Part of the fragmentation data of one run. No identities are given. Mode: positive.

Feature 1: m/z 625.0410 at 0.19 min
m/z:
331.9551 351.9601 393.9693 413.9782 415.9739 455.9902 475.9948 477.9894 540.0055 541.0112 558.0176 559.0198 622.0283 623.0323
norm. int.:
3 2 4 2 2 3 4 6 14 4 4 2 100 32

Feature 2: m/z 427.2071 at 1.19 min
m/z:
96.0461 128.1048 162.0553 164.1053 166.1277 180.0671 181.0631 182.1170 183.0869 200.1270 218.1391 342.1496 373.1768 374.1896
norm. int.:
9 7 9 47 7 7 8 12 8 100 11 7 48 11

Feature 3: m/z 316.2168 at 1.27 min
m/z:
130.0662 132.0830 159.0674 159.0925 170.0607 173.1277 185.0844 216.0995 216.1240 217.1311 225.1043 253.1012 270.1208 285.1353
norm. int.:
52 27 25 100 17 21 25 32 74 18 20 20 29 17

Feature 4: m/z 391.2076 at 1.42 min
m/z:
116.0729 120.0815 122.0599 143.1158 164.1063 184.0978 198.1125 212.1290 230.1388 231.1420 242.1018 307.1643 308.1661 355.1873
norm. int.:
7 16 5 6 14 7 7 20 100 9 8 31 7 15

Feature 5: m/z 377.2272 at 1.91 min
m/z:
132.1055 164.1055 166.1197 171.1491 182.0820 182.1179 200.1289 200.1577 201.1293 210.1171 218.1436 228.1205 323.1987 324.2062
norm. int.:
9 14 20 17 12 26 100 13 13 11 8 9 61 12

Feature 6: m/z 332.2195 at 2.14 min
m/z:
94.9825 121.0817 128.1081 149.0579 158.0103 173.1288 176.0209 206.0019 232.0653 248.0555 250.0749 287.0689 297.0556 315.0655
norm. int.:
11 15 11 15 15 36 16 11 41 15 19 13 57 100

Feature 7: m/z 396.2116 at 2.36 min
m/z:
120.0788 149.0121 152.1042 165.0554 171.0775 182.0872 187.1431 200.1069 212.0895 213.1205 234.1121 341.1499 359.1642 360.1666
norm. int.:
26 9 10 12 10 9 40 16 12 21 100 24 19 11

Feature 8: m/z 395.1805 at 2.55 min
m/z:
116.0713 120.0793 130.0652 136.0744 156.0774 185.1659 198.0902 200.1081 216.1028 234.1123 235.1154 252.1212 341.1516 359.1603
norm. int.:
11 12 9 13 8 8 24 9 12 100 14 8 29 10

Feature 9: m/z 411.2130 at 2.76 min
m/z:
96.0437 120.0801 164.1064 166.1217 182.1180 200.1275 201.1301 218.1368 234.1120 244.0959 262.1075 289.1574 357.1813 358.1834
norm. int.:
5 5 34 19 13 100 19 11 7 7 6 6 38 7

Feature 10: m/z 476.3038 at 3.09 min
m/z:
120.0796 129.1016 150.0966 164.1051 182.1168 186.1116 200.1276 201.1210 204.1224 218.1348 233.1645 263.1748 277.1871 291.1753
norm. int.:
19 15 14 37 43 79 79 26 31 16 17 100 20 16

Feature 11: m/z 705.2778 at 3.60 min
m/z:
252.1181 267.1156 443.1602 444.1678 454.1265 461.1740 462.1742 536.2658 560.1998 571.2003 578.2117 579.2137 632.2603 677.2794
norm. int.:
10 9 53 31 12 96 26 9 27 11 100 20 10 19

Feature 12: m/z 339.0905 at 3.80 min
m/z:
135.0566 168.0820 189.0231 190.0363 202.0110 202.1421 207.0275 213.1696 224.1288 225.0428 246.0918 253.1141 281.0706 323.0844
norm. int.:
9 7 34 11 8 8 37 8 8 100 8 9 8 15

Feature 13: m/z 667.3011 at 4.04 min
m/z:
129.1056 130.0646 131.0687 227.1733 259.0931 334.1539 335.1541 337.1055 340.1983 537.3909 621.2668 622.0263 623.0375 635.8158
norm. int.:
6 100 10 5 5 44 8 7 5 5 5 31 5 5

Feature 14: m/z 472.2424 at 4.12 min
m/z:
138.0934 140.0672 180.1012 181.0983 183.1035 184.1053 186.1383 191.1423 199.1419 219.1407 303.1716 344.1040 347.1586 360.1121
norm. int.:
10 6 100 12 67 8 7 7 8 8 16 6 23 6

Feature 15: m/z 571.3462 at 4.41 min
m/z:
159.1151 161.1333 162.1352 173.1293 180.1015 207.1349 221.1513 337.2551 338.2566 343.2684 355.2639 356.2702 373.2729 374.2737
norm. int.:
17 13 10 9 6 6 7 28 6 6 100 25 16 11

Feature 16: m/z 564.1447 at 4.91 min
m/z:
446.1232 447.1129 492.1205 503.1396 504.1369 505.1320 506.1355 507.1330 562.1510 564.1449
norm. int.:
3 1 1 3 1 54 16 4 4 100

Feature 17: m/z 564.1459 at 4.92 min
m/z:
446.1182 447.1239 493.1281 503.1403 504.1379 505.1322 506.1344 507.1390 562.1501 564.1450
norm. int.:
5 1 1 3 2 71 19 4 6 100

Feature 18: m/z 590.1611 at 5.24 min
m/z:
472.1335 473.1368 517.1313 518.1392 529.1539 530.1542 531.1473 532.1515 533.1517 588.1624 590.1612
norm. int.:
5 1 1 1 4 1 60 19 5 6 100

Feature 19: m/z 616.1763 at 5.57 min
m/z:
133.1018 355.2646 447.2531 481.1497 498.1674 543.1460 555.1687 556.1688 557.1653 558.1655 559.1651 614.1804 614.3668 616.1763
norm. int.:
2 1 1 1 3 2 5 1 46 19 3 8 1 100

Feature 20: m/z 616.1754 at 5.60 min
m/z:
145.1049 173.0922 188.9614 249.1420 474.3647 498.1471 544.1329 555.1682 556.1610 557.1650 558.1668 559.1758 614.1809 616.1755
norm. int.:
1 1 1 1 1 3 1 5 2 41 14 3 7 100

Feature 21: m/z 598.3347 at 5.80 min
m/z:
110.0719 140.0714 146.0597 162.0547 162.1159 190.0551 208.0600 211.1432 297.2406 355.2672 356.2670 409.1672 461.2313 497.2566
norm. int.:
9 13 22 100 10 19 58 9 9 54 20 9 8 9

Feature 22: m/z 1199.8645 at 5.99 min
m/z:
413.2651 414.2683 415.2812 416.2849 417.2864 433.2919 434.2961 807.5712 808.5749 809.5776
norm. int.:
6 2 100 26 4 26 7 15 8 2

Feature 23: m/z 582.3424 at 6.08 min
m/z:
101.0596 128.0499 146.0603 147.0639 159.1215 174.0534 175.0607 192.0646 193.0684 227.1735 246.1546 254.2049 355.2626 356.2691
norm. int.:
4 4 100 15 5 66 5 63 5 4 5 4 78 22

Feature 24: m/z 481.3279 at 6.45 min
m/z:
104.1058 125.0001 133.0715 143.0105 184.0707 311.2554 337.2767 338.2763 423.1823 448.9059 450.2014 479.3023 479.3422 481.3301
norm. int.:
7 8 5 5 27 6 12 5 7 5 5 7 7 100

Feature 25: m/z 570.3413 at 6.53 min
m/z:
122.0595 140.0715 158.0804 159.0834 176.0928 184.0724 202.0259 220.0365 221.0409 266.2820 276.0626 513.1257 516.3073 517.3150
norm. int.:
66 29 100 13 41 7 16 84 10 16 65 7 75 13

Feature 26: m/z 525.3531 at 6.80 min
m/z:
98.9864 104.1090 115.0475 156.8884 175.1493 184.0719 185.0752 228.9696 281.1947 283.2236 337.2709 339.2935 523.3517 525.3555
norm. int.:
9 12 4 4 5 49 7 4 5 4 4 9 5 100

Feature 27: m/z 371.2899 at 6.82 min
m/z:
86.0973 147.1069 173.1319 177.0210 256.2647 257.2661 268.2660 282.2809 300.2950 306.3102 320.1085 324.3260 325.3260 335.1645
norm. int.:
5 5 6 4 28 8 7 8 5 12 4 100 35 7

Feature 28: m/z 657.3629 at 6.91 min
m/z:
98.9847 109.0312 116.9963 155.0113 171.0058 173.0233 183.0059 207.0049 243.0276 245.0443 281.0405 299.0527 317.0661 655.3929
norm. int.:
33 23 12 26 21 23 13 100 25 10 16 20 33 8

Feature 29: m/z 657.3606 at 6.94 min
m/z:
95.0837 98.9841 109.0292 140.9933 155.0113 171.0097 173.0228 207.0026 225.0148 243.0241 263.0262 281.0420 317.0637 319.2253
norm. int.:
11 15 11 18 17 11 24 100 22 29 14 22 39 10

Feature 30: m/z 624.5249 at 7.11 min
m/z:
323.2555 324.2588 325.2613 331.9574 393.9699 413.9732 415.9707 455.9885 475.9942 477.9888 540.0068 541.0068 558.0159 622.0286
norm. int.:
89 19 2 1 3 1 1 2 3 5 12 1 4 100

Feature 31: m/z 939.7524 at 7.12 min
m/z:
155.0102 229.0501 339.2227 340.2269 357.2319 358.2369 375.2420 376.2471 377.2509 479.3121 639.4863 640.4896 641.4925 642.4945
norm. int.:
3 3 14 2 38 7 40 6 2 3 100 38 15 2

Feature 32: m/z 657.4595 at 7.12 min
m/z:
185.0121 189.0067 203.0233 215.0586 271.0873 289.0930 299.1154 335.1588 337.1816 339.1801 355.1908 356.1971 357.1949 373.1878
norm. int.:
15 18 21 27 15 18 28 11 40 26 100 11 23 11

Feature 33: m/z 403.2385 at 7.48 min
m/z:
151.0747 173.0814 174.0912 187.0979 188.1069 202.1223 213.1133 214.1210 228.1393 373.1923 374.1943 387.2057 388.2116 403.2372
norm. int.:
38 25 27 28 98 33 35 28 64 100 33 29 29 57

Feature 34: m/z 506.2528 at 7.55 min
m/z:
83.0504 103.0540 105.0700 106.0711 111.0424 119.0497 121.0655 131.0827 160.0837 249.1123 250.1141 465.3327 466.3379 489.2263
norm. int.:
9 3 100 12 4 18 15 3 2 43 5 16 3 3

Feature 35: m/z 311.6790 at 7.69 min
m/z:
91.0583 106.0777 107.0873 119.0848 120.0936 133.0990 148.1181 161.1334 162.1352 175.1504 208.0401 222.0166 224.0332 226.0325
norm. int.:
20 21 20 49 31 30 14 100 20 14 19 28 19 13

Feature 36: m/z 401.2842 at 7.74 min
m/z:
115.9645 116.0158 116.0553 117.9595 121.0629 240.2676 252.2659 264.2667 281.2299 297.2993 298.2608 299.2738 333.9452 401.2863
norm. int.:
21 19 10 15 12 48 25 16 12 11 100 38 11 30

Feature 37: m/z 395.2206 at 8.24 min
m/z:
130.9993 156.9787 157.0143 158.9953 170.9947 173.0099 174.9909 176.9854 177.0061 185.0105 189.0059 191.0039 199.0234 313.1653
norm. int.:
21 20 27 22 40 26 96 36 26 41 100 29 19 23

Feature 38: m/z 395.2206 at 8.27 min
m/z:
116.9807 145.0142 148.9617 157.0167 170.9939 173.0119 174.9906 176.9863 177.0047 189.0058 191.0009 191.0222 199.0252 203.0212
norm. int.:
21 18 21 17 26 28 100 19 34 64 20 18 17 21

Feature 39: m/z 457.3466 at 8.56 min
m/z:
116.0540 140.1063 172.0809 240.2683 241.2711 250.2572 281.2329 298.2574 299.2645 300.2610 354.3333 411.3468 412.3355 457.3466
norm. int.:
11 14 24 12 12 11 11 100 14 7 15 7 7 31

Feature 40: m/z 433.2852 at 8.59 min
m/z:
188.1062 202.1236 203.1176 216.1387 217.1403 231.1497 333.1604 349.1905 375.2088 376.2123 377.2261 378.2249 417.2568 433.2869
norm. int.:
63 15 24 100 19 66 21 23 74 22 23 14 19 68

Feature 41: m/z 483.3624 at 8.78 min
m/z:
140.1102 172.0780 264.2701 266.2846 290.2876 307.2452 324.2728 325.2764 326.2754 334.3486 380.3524 381.3607 437.3564 483.3612
norm. int.:
6 18 7 28 6 7 100 28 5 10 27 5 8 28

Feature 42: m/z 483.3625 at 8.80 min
m/z:
97.0108 116.0539 140.1078 172.0802 266.2840 267.2947 290.2863 324.2718 325.2763 334.3448 335.3504 380.3565 437.3543 483.3615
norm. int.:
7 9 9 11 26 8 11 100 23 9 8 11 11 34

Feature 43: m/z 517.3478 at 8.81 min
m/z:
120.0809 166.0844 175.0953 206.0649 264.2690 266.2821 290.2823 324.2717 325.2695 326.2722 414.3420 416.3682 471.3405 517.3477
norm. int.:
24 6 7 19 8 9 8 100 14 9 16 6 7 25

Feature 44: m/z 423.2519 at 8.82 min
m/z:
116.9840 136.9910 170.9963 173.0099 174.9902 176.9830 177.0058 181.0532 185.0109 189.0064 191.0008 191.0198 203.0180 395.2286
norm. int.:
16 15 28 21 61 15 28 21 31 100 28 17 16 15

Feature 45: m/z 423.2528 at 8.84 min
m/z:
130.9999 156.9782 158.9955 167.0354 170.9963 173.0089 174.9907 176.9827 177.0060 181.0509 185.0104 189.0060 191.0019 203.0213
norm. int.:
21 16 23 22 29 29 100 20 21 21 25 71 19 31

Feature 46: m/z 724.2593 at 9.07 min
m/z:
101.0708 333.0377 359.0433 415.1062 627.1724 667.2015 668.2167 669.2007 683.2324 683.3277 684.2347 685.2330 686.2340 701.2474
norm. int.:
6 2 2 2 2 7 2 3 100 2 32 46 9 2

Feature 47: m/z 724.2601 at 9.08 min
m/z:
101.0656 241.1912 628.1816 629.1628 647.1776 667.2043 668.2116 670.2045 683.1578 683.2334 684.2374 685.2319 686.2356 702.2503
norm. int.:
2 2 2 1 1 4 3 1 3 100 39 49 12 2

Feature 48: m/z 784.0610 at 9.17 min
m/z:
115.0754 175.1368 184.0716 233.1758 255.1535 389.2532 429.2816 447.2974 505.3334 563.3816 564.3765 621.4288 679.4591 738.5268
norm. int.:
53 44 35 70 37 41 33 31 100 63 31 56 53 42

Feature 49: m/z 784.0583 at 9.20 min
m/z:
101.0948 117.0911 175.1359 290.0269 371.2475 387.2328 389.2513 447.2993 448.2923 505.3459 563.3732 564.3806 679.4573 737.5021
norm. int.:
38 48 39 39 46 54 100 64 49 48 66 47 47 42

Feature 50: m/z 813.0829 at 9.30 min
m/z:
117.0907 184.0750 233.1750 291.2107 331.2122 389.2507 447.2895 448.3035 505.3346 506.3402 563.3779 621.4272 679.4728 737.5093
norm. int.:
68 42 38 33 40 100 62 41 37 29 78 32 44 46

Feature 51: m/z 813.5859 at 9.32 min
m/z:
117.0914 184.0722 197.1239 389.2529 390.2632 447.2953 505.3320 506.3247 546.6482 563.3806 621.4108 622.4238 679.4630 795.5443
norm. int.:
38 36 25 30 32 65 39 27 25 100 29 28 25 25

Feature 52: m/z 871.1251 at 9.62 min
m/z:
117.0889 175.1348 233.1732 331.2129 389.2542 447.2983 505.3340 563.3732 621.4158 679.4623 737.5008 795.5419 796.5513 853.5818
norm. int.:
69 100 37 53 53 75 54 90 72 78 59 42 39 38

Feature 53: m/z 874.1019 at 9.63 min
m/z:
175.1354 331.2133 389.2502 447.2936 448.3043 505.3357 563.3763 621.4138 679.4495 679.4766 737.5014 795.5441 853.5866 874.1048
norm. int.:
11 11 27 17 9 24 15 14 8 9 9 13 9 100

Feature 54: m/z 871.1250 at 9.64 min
m/z:
117.0896 175.1311 186.1245 233.1756 389.2513 447.2970 505.3413 563.3753 621.4136 622.4166 679.4627 680.4639 737.5005 795.5628
norm. int.:
83 64 45 71 79 85 93 59 77 40 100 42 41 57

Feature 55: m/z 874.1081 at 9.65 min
m/z:
117.0890 233.1747 313.1926 389.2502 447.2927 448.3060 505.3306 563.3842 621.4233 622.4138 679.4665 737.5039 853.5802 874.1054
norm. int.:
8 8 6 7 11 5 9 8 6 6 12 13 6 100

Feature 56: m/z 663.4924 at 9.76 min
m/z:
284.8222 332.9832 395.0334 415.9708 421.2754 422.2699 430.1375 495.2927 574.9528 576.4557 622.0391 645.5233 646.4741 663.4951
norm. int.:
10 7 8 6 9 9 7 8 6 14 21 7 8 100

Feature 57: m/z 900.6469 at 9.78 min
m/z:
117.0954 175.1321 389.2558 447.2940 505.3341 563.3778 621.4234 679.4587 680.4653 737.4979 738.5067 795.5504 853.5853 854.6014
norm. int.:
45 59 77 86 88 81 100 83 37 97 39 65 56 34

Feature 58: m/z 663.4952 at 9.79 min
m/z:
162.9062 284.8146 403.2588 421.2680 558.4517 560.4901 576.4586 577.4712 578.4736 594.5059 595.4928 622.0386 645.4802 663.4963
norm. int.:
3 7 3 16 5 3 14 6 3 5 3 5 3 100

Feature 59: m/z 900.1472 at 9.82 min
m/z:
117.0906 175.1359 389.2532 447.2932 505.3378 563.3805 594.5087 679.4581 680.4655 737.5049 738.5118 795.5396 853.5843 854.5965
norm. int.:
79 67 54 80 80 67 38 100 46 62 58 65 40 37

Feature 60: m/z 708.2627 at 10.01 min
m/z:
317.0380 333.0656 651.2021 652.2057 653.2116 667.2405 667.7393 668.2415 669.2350 670.2397 671.2175 685.2565 687.2440 708.2654
norm. int.:
6 6 9 3 4 100 5 44 51 11 4 10 5 4

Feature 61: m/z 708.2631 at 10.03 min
m/z:
279.1138 611.1785 651.2105 652.2116 653.2089 667.2388 668.2404 668.7401 669.2344 670.2358 671.2087 685.2510 686.2570 687.2471
norm. int.:
3 3 11 6 4 100 29 4 41 9 5 6 3 5

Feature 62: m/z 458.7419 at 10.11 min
m/z:
90.9767 150.0988 175.0658 183.0472 184.8886 184.9802 235.1435 290.0738 293.2256 304.1466 315.1001 456.7561
norm. int.:
49 57 60 60 100 80 73 70 51 49 52 78

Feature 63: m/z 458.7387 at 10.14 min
m/z:
119.9525 147.0058 171.1182 181.1227 184.8912 185.9715 202.9003 211.0327 230.0730 252.8843 278.1095 322.7884 365.0586 413.2587
norm. int.:
73 61 63 65 82 68 77 78 85 62 64 68 100 62

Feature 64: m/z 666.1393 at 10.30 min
m/z:
233.1744 371.2426 389.2558 409.2725 409.7662 438.2882 447.3003 467.3070 505.3315 506.3489 563.3842 564.3818 621.4204 622.4310
norm. int.:
32 29 62 32 34 53 90 39 45 27 46 31 100 44

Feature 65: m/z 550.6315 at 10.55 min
m/z:
158.0206 162.0184 184.8976 217.1027 315.9656 323.1263 332.9963 357.1272 367.1157 424.1892 440.3673 547.2484 547.3500 550.6263
norm. int.:
4 6 5 4 4 5 5 5 5 5 5 5 7 100

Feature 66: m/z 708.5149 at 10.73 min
m/z:
439.2029 495.2688 496.2701 551.3301 552.3337 607.3931 608.3989 609.4044 663.4567 664.4584 665.4594 706.1550 706.4832 706.8245
norm. int.:
14 94 22 100 38 91 35 8 66 30 7 23 24 15

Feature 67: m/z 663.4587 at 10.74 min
m/z:
134.0179 136.0597 158.9632 176.0643 439.2029 440.2083 495.2690 496.2693 497.2879 551.3333 552.3362 607.3852 608.3904 609.4009
norm. int.:
6 5 8 7 42 8 100 28 6 50 33 32 18 10

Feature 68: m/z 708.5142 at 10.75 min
m/z:
439.2068 495.2680 496.2692 497.2689 551.3322 552.3326 553.3339 607.3925 608.3928 609.3961 663.4530 664.4601 665.4572 706.4887
norm. int.:
20 100 27 5 98 38 4 77 29 10 60 26 9 9

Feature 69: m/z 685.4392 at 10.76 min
m/z:
343.9641 497.2758 609.4004 665.4753 685.4374
norm. int.:
1 1 1 1 100

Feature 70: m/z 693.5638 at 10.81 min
m/z:
80.9468 138.1351 190.9024 273.2058 313.2827 345.7707 352.9479 353.2759 354.2684 367.0895 528.2836 563.3863 634.2017 693.5632
norm. int.:
2 2 4 2 2 2 2 6 3 2 2 2 2 100

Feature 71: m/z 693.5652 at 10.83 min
m/z:
111.0777 115.0366 184.8889 196.8667 240.8465 265.9065 289.1042 296.9939 333.9995 349.8499 353.2705 354.2721 355.0663 693.5651
norm. int.:
3 2 6 2 3 3 4 3 3 3 6 4 2 100

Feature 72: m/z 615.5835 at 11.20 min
m/z:
112.0615 162.0476 175.0338 176.0777 238.9044 243.0712 255.0947 371.1884 376.9124 441.1570 559.5193 560.5509 613.0806 615.5818
norm. int.:
6 6 10 8 5 6 5 5 6 8 8 6 5 100

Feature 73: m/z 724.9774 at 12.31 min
m/z:
582.0181 602.0228 665.9443 681.9592 683.9525 684.9548 685.9480 701.9617 702.9622 703.9601 704.9641 711.9591 713.9528 724.9819
norm. int.:
5 4 4 7 16 3 8 100 14 40 4 14 7 4

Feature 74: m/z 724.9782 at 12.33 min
m/z:
560.9950 582.0137 602.0272 663.9379 681.9497 683.9507 684.9614 685.9528 701.9615 702.9609 703.9594 711.9542 713.9534 724.9708
norm. int.:
3 8 7 4 12 25 3 7 100 12 35 15 4 4

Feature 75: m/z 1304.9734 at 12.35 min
m/z:
622.0289 681.9492 683.9522 684.9529 685.9479 701.9615 702.0655 702.9688 703.9581 704.9597 711.9504 712.9536 713.9515 1304.9642
norm. int.:
2 4 19 4 4 100 3 12 41 2 9 2 5 23

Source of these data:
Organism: Mus musculus
Acquired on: impact
Study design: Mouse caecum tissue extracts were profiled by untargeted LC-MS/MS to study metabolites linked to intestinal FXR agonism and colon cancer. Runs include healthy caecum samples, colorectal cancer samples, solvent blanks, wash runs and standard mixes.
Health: healthy
Method: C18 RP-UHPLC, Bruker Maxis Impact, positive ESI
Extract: methanol-water (1:1)
Material: caecum tissue
Title: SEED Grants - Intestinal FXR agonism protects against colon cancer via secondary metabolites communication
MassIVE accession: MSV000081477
